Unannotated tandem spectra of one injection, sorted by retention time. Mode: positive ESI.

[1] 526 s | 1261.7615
# m/z (Th)|Int.
186.075|32
204.086|175
205.086|28
366.138|999
367.142|179
368.144|20
572.529|20

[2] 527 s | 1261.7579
# m/z (Th)|Int.
144.068|23
186.075|57
204.085|160
366.138|999
367.143|117
368.147|43
572.532|20

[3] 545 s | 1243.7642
# m/z (Th)|Int.
186.078|90
204.084|187
366.136|999
367.145|115
368.050|55
381.284|44

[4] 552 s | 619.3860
# m/z (Th)|Int.
106.074|118
107.084|124
119.086|140
125.063|202
130.076|112
147.079|104
163.110|711
174.098|104
181.122|852
221.150|185
235.250|126
248.921|112
274.935|107
289.905|104
289.938|112
291.935|121
331.949|134
371.973|150
393.969|163
395.968|169
415.968|249
416.975|137
455.987|215
475.992|198
477.990|291
540.004|999
541.005|169
558.005|344

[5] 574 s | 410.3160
# m/z (Th)|Int.
95.083|70
105.069|50
107.085|54
121.059|39
121.101|55
122.069|64
123.114|43
135.119|81
137.134|36
143.086|44
150.068|252
151.074|999
152.083|95
163.076|63
163.128|38
165.092|78
169.070|42
175.073|68
177.091|45
178.053|37
189.089|125
190.098|41
191.108|225
192.107|45
203.107|52
206.130|37
217.118|54
328.242|37

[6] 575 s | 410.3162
# m/z (Th)|Int.
95.083|81
107.088|61
109.103|138
119.086|42
121.104|79
137.060|65
137.136|58
145.100|65
147.117|87
150.070|235
151.074|999
152.079|135
161.121|43
163.077|75
163.144|48
175.076|96
189.091|164
190.097|44
191.107|122
192.113|56
193.123|88
202.095|64
203.106|58
205.121|85
207.127|69
217.106|47
218.130|70
229.111|46

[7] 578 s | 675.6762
# m/z (Th)|Int.
83.088|77
95.086|161
100.074|114
109.099|134
111.118|86
116.069|60
135.125|60
139.110|59
149.132|215
156.143|59
163.145|75
167.153|63
183.182|65
184.168|144
193.193|79
205.197|85
211.227|67
221.225|106
226.218|154
240.229|64
249.186|64
254.251|64
303.305|284
304.302|111
321.315|381
322.318|108
338.341|999
339.340|401

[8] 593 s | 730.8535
# m/z (Th)|Int.
117.083|76
160.132|57
175.130|80
186.121|64
211.162|49
221.138|69
233.164|50
282.280|145
300.291|79
502.351|59
523.383|56
536.512|152
554.434|72
554.511|418
555.510|168
568.523|50
572.524|999
573.544|117

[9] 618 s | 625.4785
# m/z (Th)|Int.
131.003|62
177.053|65
245.153|55
249.913|52
289.172|57
391.965|50
413.972|73
415.973|52
477.999|123
540.017|183
541.010|72
558.026|58
621.931|67
622.035|999
622.975|54
623.029|445
625.474|79

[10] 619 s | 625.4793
# m/z (Th)|Int.
81.063|77
135.114|73
137.121|61
150.133|68
156.114|66
181.122|99
188.109|61
234.150|58
245.934|67
249.152|58
265.935|74
270.916|76
275.168|57
288.932|68
311.948|71
393.969|121
413.981|60
457.964|58
539.946|67
540.015|198
541.003|108
558.022|92
621.908|58
622.031|999
622.944|60
623.022|592
623.488|61
625.484|81

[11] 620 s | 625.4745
# m/z (Th)|Int.
175.147|47
176.963|42
245.151|43
261.146|42
291.995|43
317.942|37
332.241|56
334.242|43
370.955|39
393.971|72
468.831|39
476.001|56
477.988|81
540.013|139
621.897|42
622.028|999
622.957|46
623.029|259
623.468|130

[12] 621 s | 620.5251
# m/z (Th)|Int.
96.087|116
121.095|134
125.989|105
161.137|136
203.101|118
223.130|139
247.958|107
292.921|145
331.953|152
336.269|119
342.299|127
349.959|112
393.971|541
414.966|105
415.972|145
455.982|186
475.977|168
477.995|496
539.905|112
540.010|999
558.017|241
559.023|176
618.503|103
620.532|138

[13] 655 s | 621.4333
# m/z (Th)|Int.
80.941|473
95.086|646
101.099|541
142.936|789
227.876|563
539.999|428
560.010|428
618.448|999
619.433|481

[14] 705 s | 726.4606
# m/z (Th)|Int.
551.323|21
685.434|999
686.440|590
687.440|141
688.440|31

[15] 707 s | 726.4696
# m/z (Th)|Int.
685.433|999
686.439|425
687.442|132

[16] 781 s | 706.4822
# m/z (Th)|Int.
117.094|77
175.132|154
186.125|280
215.143|146
233.173|82
244.165|131
247.830|79
273.186|157
302.206|70
351.227|67
371.242|95
380.246|132
389.250|172
409.273|80
438.284|125
438.785|118
447.295|137
448.294|108
467.804|69
496.333|88
505.342|130
506.334|76
525.350|84
554.366|118
563.378|103
621.415|95
679.462|158
706.485|999

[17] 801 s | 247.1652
# m/z (Th)|Int.
83.057|42
93.059|45
107.060|210
108.067|87
124.087|999
125.088|97
148.086|350
165.110|70
183.081|47
189.069|44

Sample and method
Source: Mus musculus
Instrument: maXis
Preparation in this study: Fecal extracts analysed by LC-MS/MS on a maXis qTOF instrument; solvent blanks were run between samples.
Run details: method: maXis qTOF, LC-MS/MS; material: feces; treatment: antibiotics (ampicillin, vancomycin, neomycin, metronidazole) and bile acid gavage
Project: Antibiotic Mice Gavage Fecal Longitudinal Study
